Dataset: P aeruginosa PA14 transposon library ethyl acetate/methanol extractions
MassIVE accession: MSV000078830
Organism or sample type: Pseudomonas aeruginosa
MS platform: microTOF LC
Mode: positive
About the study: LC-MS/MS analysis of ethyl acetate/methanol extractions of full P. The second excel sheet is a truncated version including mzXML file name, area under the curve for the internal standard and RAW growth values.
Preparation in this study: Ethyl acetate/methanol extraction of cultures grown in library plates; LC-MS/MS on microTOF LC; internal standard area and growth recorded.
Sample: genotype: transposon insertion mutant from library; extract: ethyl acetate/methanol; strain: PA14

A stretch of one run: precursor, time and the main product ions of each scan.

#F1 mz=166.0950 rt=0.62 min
77.0397=94
78.0436=12
79.0557=49
91.0541=126
92.0549=23
93.0693=38
94.0668=11
95.0483=43
102.0457=15
103.0549=999
104.0574=49
105.0442=133
106.0512=13
107.0522=21
108.0520=12
117.0571=13
118.0648=25
119.0764=11
120.0826=639
121.0855=109

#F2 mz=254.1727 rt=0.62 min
97.0744=27
98.0625=35
99.0624=29
120.0830=24
125.0718=95
126.0717=27
131.0142=22
149.1161=23
151.0996=17
154.0835=23
167.1203=222
168.1223=64
185.0942=23
192.0610=27
194.1247=42
195.1139=999
196.1181=115
197.1176=44
209.0079=21
212.1527=19
220.1113=40
224.1545=20
243.0596=16

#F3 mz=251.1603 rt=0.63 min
70.0663=91
95.0647=73
110.0732=166
120.0830=65
125.0759=86
150.0952=68
153.0646=86
163.1210=58
167.1163=103
178.1369=101
191.0981=68
194.1424=78
195.1140=999
196.1190=60
234.1303=55

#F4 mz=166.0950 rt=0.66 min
77.0396=109
78.0421=17
79.0519=43
80.0494=14
91.0553=138
92.0586=10
93.0713=37
95.0495=46
96.0447=11
102.0491=14
103.0545=999
104.0555=132
105.0460=221
107.0471=17
118.0663=36
119.0700=31
120.0827=836
121.0842=64

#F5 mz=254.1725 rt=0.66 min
80.0494=44
81.0447=27
86.0484=25
98.0549=58
122.1027=43
125.0685=92
154.0753=54
166.1300=37
167.1161=212
168.1158=53
193.0955=26
194.1295=119
195.1131=999
196.1154=103
197.1196=25
216.9227=44
220.1167=37
237.1236=36

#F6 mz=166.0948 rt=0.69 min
75.0271=14
77.0392=146
79.0525=37
80.0495=20
91.0545=214
92.0623=20
93.0703=35
94.0693=21
95.0510=78
102.0470=55
103.0545=999
104.0582=91
105.0464=295
106.0648=16
118.0639=44
119.0722=57
120.0827=800
121.0844=98
130.0528=14

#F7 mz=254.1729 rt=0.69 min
83.0828=32
98.0568=36
105.0714=21
112.0906=35
125.0729=38
151.0837=37
154.0754=52
167.1161=260
194.1292=33
195.1141=999
196.1204=108
197.0750=39
212.1338=37
219.1251=35

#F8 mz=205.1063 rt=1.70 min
69.9757=41
77.0392=56
84.0764=52
91.0524=236
92.0626=60
115.0557=413
116.0560=70
117.0639=156
118.0666=833
119.0633=58
130.0632=66
131.0656=116
132.0785=118
141.0484=41
142.0677=160
143.0761=224
144.0803=209
145.0847=60
146.0605=999
147.0632=199
155.0665=104
159.0925=73
160.0782=50
170.0600=182
171.0672=60
181.0928=66
188.0717=230
189.0786=60

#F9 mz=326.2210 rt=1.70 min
70.0664=183
86.0940=197
98.0614=100
116.0740=186
136.0581=114
183.1486=144
195.1209=103
213.1229=999
214.1351=122
217.0362=97
251.2033=64
258.1429=61
267.0666=97

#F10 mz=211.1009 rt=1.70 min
70.0664=68
91.0563=114
107.0475=105
110.0757=62
140.0510=105
145.0582=80
156.0761=84
162.1053=87
168.0706=999
169.0717=93
171.1214=84
181.0842=87
182.0891=77
183.0926=507
184.0980=77
185.1119=62
193.1051=105
194.1250=93
196.0627=739
197.0756=114

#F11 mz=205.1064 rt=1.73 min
87.0924=29
91.0511=99
104.0615=29
105.0718=41
115.0540=235
116.0600=150
117.0612=229
118.0675=994
119.0693=92
127.0631=36
130.0646=165
132.0811=263
140.0478=32
142.0661=405
143.0729=531
144.0831=331
145.0649=45
146.0605=999
146.9902=18
147.0635=172
159.0921=151
160.0909=54
170.0607=347
171.0610=28
172.0686=43
188.0737=91
189.0756=57

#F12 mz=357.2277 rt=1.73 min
72.0759=48
84.0737=59
86.0960=81
93.0682=39
98.0602=47
118.0593=45
130.0460=226
131.0509=53
134.0669=54
139.0797=42
146.0768=39
147.0781=315
148.0597=56
159.0925=68
167.0746=118
175.1216=146
183.1510=72
184.1505=48
188.0686=133
189.0786=44
195.0727=47
211.1420=44
227.1045=192
229.1479=57
235.8014=42
240.1473=50
244.1307=999
245.1424=66

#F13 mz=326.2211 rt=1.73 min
70.0672=89
84.0444=67
86.0960=83
94.0670=44
98.0585=41
116.0732=149
129.1028=60
130.0678=63
131.1239=34
140.1264=41
174.0437=42
180.0393=54
183.1424=68
195.1298=65
204.0347=44
211.1516=41
213.1249=999
214.1224=101
215.1249=50
228.0267=70
238.0382=41
270.2530=80
291.0716=41
303.0896=60

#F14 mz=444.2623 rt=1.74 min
70.0648=204
113.1122=82
136.0298=80
139.0797=71
140.0705=168
167.0850=148
173.1321=73
184.1111=153
185.0924=179
185.1665=221
186.1800=80
188.0692=244
200.1206=69
202.1182=193
206.0975=73
206.9310=95
212.1017=155
213.0861=272
214.0835=100
215.1405=926
216.1427=188
227.1037=89
230.1141=999
231.1220=171
244.1330=184
265.1388=84
266.1196=69
297.1161=86

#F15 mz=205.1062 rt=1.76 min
83.0597=34
91.0557=110
92.0610=41
104.0548=42
115.0552=230
116.0532=50
117.0613=268
118.0659=999
119.0696=73
128.0473=44
130.0655=115
132.0856=49
140.0489=69
142.0660=334
143.0734=352
144.0804=529
145.0833=101
146.0605=962
147.0619=65
155.0629=44
159.0934=170
160.0825=51
170.0598=168
171.0627=45
179.0653=42
188.0708=70
189.0782=79
202.1178=34

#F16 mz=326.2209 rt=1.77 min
70.0662=90
86.0946=141
91.0500=55
98.0646=29
116.0684=156
117.0708=50
130.0893=48
142.0871=48
144.0540=45
155.0820=44
167.0847=35
172.0441=50
178.1369=39
183.0706=42
183.1517=67
186.1188=39
190.0347=30
211.1419=82
213.1250=999
214.1295=115
255.1098=45
256.2104=45
265.0906=33
267.1181=66
280.1383=29
296.0946=51
312.1662=29

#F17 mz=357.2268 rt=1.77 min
70.0593=81
84.0501=86
86.0958=206
114.0630=73
118.0660=83
132.0888=63
142.0643=70
144.0846=70
146.0421=76
147.0761=331
148.0827=99
181.0950=112
188.0763=76
195.0760=91
197.1317=78
205.0917=76
208.1100=128
213.0904=78
219.1536=65
223.0393=68
226.1054=91
227.1027=248
239.1010=68
244.1286=999
245.1274=310
246.1326=63
270.1791=83
282.1796=63

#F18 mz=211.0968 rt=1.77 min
81.0448=24
83.0597=35
86.1099=18
106.0669=27
110.0687=94
114.0970=33
115.0453=22
128.0618=34
129.0446=23
141.0557=35
162.0968=30
163.1046=26
168.0692=999
169.0730=104
170.0857=41
181.0744=113
182.0860=128
183.0942=285
184.0950=93
192.0698=31
193.0781=25
196.0639=507
197.0714=61
199.0846=42
209.1461=21

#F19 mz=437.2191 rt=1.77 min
70.0609=80
74.0642=93
136.0734=431
167.0847=72
188.0629=77
203.1033=999
204.1113=108
205.1009=80
207.1130=222
208.1133=67
209.1093=62
212.1062=70
217.1297=49
223.1441=90
229.1441=80
233.1321=59
237.1241=101
241.0861=52
254.0724=52
257.0477=65
260.1122=59
270.1476=88
283.0689=57
286.1119=70
288.0666=49
296.0178=108
340.1429=52
355.1757=57

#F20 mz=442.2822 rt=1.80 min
70.0640=165
86.0962=208
88.0404=28
116.0739=75
120.1037=29
130.0501=35
147.0803=89
165.0777=34
169.1240=54
173.1276=39
185.0937=47
185.1664=185
197.1360=28
211.1414=33
212.1080=58
213.0895=152
215.1397=50
227.1054=80
230.1151=999
231.1153=123
244.1314=93
245.1314=76
270.0214=27
324.1708=28
326.1993=32
330.1889=29
356.1847=27
439.1061=29

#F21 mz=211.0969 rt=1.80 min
70.0608=27
78.9583=24
81.0504=25
104.0481=30
110.0658=43
118.0519=26
129.0684=27
139.1317=18
140.0429=30
141.0554=21
154.0832=24
156.0754=23
157.0803=16
167.0626=32
168.0677=999
169.0721=154
181.0786=29
182.0870=61
183.0898=259
184.0955=39
192.0662=26
193.0720=34
196.0629=313
197.0671=135
198.0692=31

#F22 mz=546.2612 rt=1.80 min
70.0661=115
88.0344=52
102.0553=54
129.1022=51
148.0591=205
157.0976=238
167.0786=90
169.1330=80
170.0758=54
182.0970=49
185.0925=282
186.0923=48
187.1092=373
188.0957=51
199.0932=46
203.0990=89
215.1352=139
217.0770=68
230.1048=54
235.0928=370
236.0874=49
245.0903=51
314.1418=147
315.3366=52
316.1903=52
332.1444=999
333.1410=148
334.1501=90

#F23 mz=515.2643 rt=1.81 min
70.0640=60
102.0553=47
127.0896=91
148.0690=58
155.0820=205
164.0826=71
169.0994=75
170.0468=51
186.1213=121
187.0674=51
188.1324=66
203.2243=58
205.0825=53
208.1054=53
214.1155=86
224.1540=49
239.1004=57
256.1181=51
257.1085=51
266.1600=49
271.1747=69
284.1252=86
293.1729=57
302.1337=999
303.1452=254
304.1295=49
305.1541=60
423.1724=58

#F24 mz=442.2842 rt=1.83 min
70.0650=88
72.0828=11
86.0964=182
116.0686=16
130.0481=16
133.0622=67
147.0775=44
173.0522=12
173.1292=46
185.0948=32
185.1669=145
186.1731=15
188.0714=11
197.1342=10
200.1597=12
212.1057=30
213.0866=278
214.0992=13
215.1003=13
227.1071=16
230.1148=999
231.1177=191
232.1194=13
233.0656=24
244.1291=84
256.1590=12
329.1814=78
366.6905=11

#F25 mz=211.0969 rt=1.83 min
77.0277=23
93.0470=18
110.0698=28
126.0857=12
140.0507=25
142.0523=41
144.0731=20
147.0527=11
154.0696=34
155.0659=36
156.0795=16
162.0966=12
167.0600=73
168.0692=999
169.0711=124
172.0665=21
181.0773=56
182.0808=81
183.0920=438
184.0936=57
192.0722=13
193.0743=39
195.0579=13
196.0638=520
197.0680=196
198.0693=13

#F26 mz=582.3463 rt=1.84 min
84.0801=181
129.1029=801
130.1036=75
167.0844=236
212.1058=88
215.1392=999
216.1449=137
222.0947=73
225.1255=60
237.2513=62
240.1273=567
254.1464=84
261.1408=64
325.2115=71
333.1490=68
343.2325=139
351.1661=150
352.1545=128
368.1920=176
437.2566=139
447.1296=62
463.8196=68
465.2502=181
483.2641=165
528.2624=62
537.3250=64
564.3050=79
565.2977=80

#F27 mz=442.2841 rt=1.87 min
70.0656=84
86.0970=148
87.0983=20
116.0679=15
130.0477=25
133.0600=84
134.0594=12
147.0777=101
167.0783=25
173.1287=77
185.1006=26
185.1671=122
186.1624=16
197.1337=17
198.0965=10
212.1049=20
213.0896=240
214.0875=34
227.1004=37
230.1147=999
231.1182=101
233.0661=56
234.0798=11
244.1297=267
245.1321=11
329.1765=29
330.1898=11
339.8728=12

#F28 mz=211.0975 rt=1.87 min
73.0258=11
110.0724=22
111.8682=11
118.0523=17
139.0494=13
140.0508=14
141.0666=11
142.0567=17
154.0757=14
156.0735=15
166.0566=10
167.0645=43
168.0052=10
168.0694=999
169.0721=167
171.2028=11
181.0755=37
182.0835=39
183.0922=322
184.0926=76
185.0983=22
192.0640=12
193.0698=10
196.0640=555
197.0641=106

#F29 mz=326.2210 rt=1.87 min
70.0651=191
86.0968=69
116.0688=56
128.0763=62
134.0594=42
152.0727=37
155.1536=64
156.0838=46
166.0566=73
167.1552=58
171.1045=54
183.1548=98
185.1810=42
190.0391=46
192.0258=48
195.0762=60
211.0865=52
213.1239=999
214.1290=102
215.1469=25
218.0512=58
229.1616=112
241.1357=69
245.1683=135
277.1064=39
287.2237=48
316.0638=50

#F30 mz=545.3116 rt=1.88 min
70.0663=47
119.0794=57
127.0900=53
169.0597=55
175.1046=56
195.0844=76
200.1113=70
209.0831=50
213.0868=175
215.1393=999
216.1465=68
224.1030=50
225.1099=50
230.1148=706
231.1132=49
234.0816=50
252.0954=73
254.1481=53
287.1372=50
298.1851=65
314.1339=69
316.1842=118
317.1881=118
331.1573=190
338.1617=59
360.1487=55
426.2510=52
493.6757=52
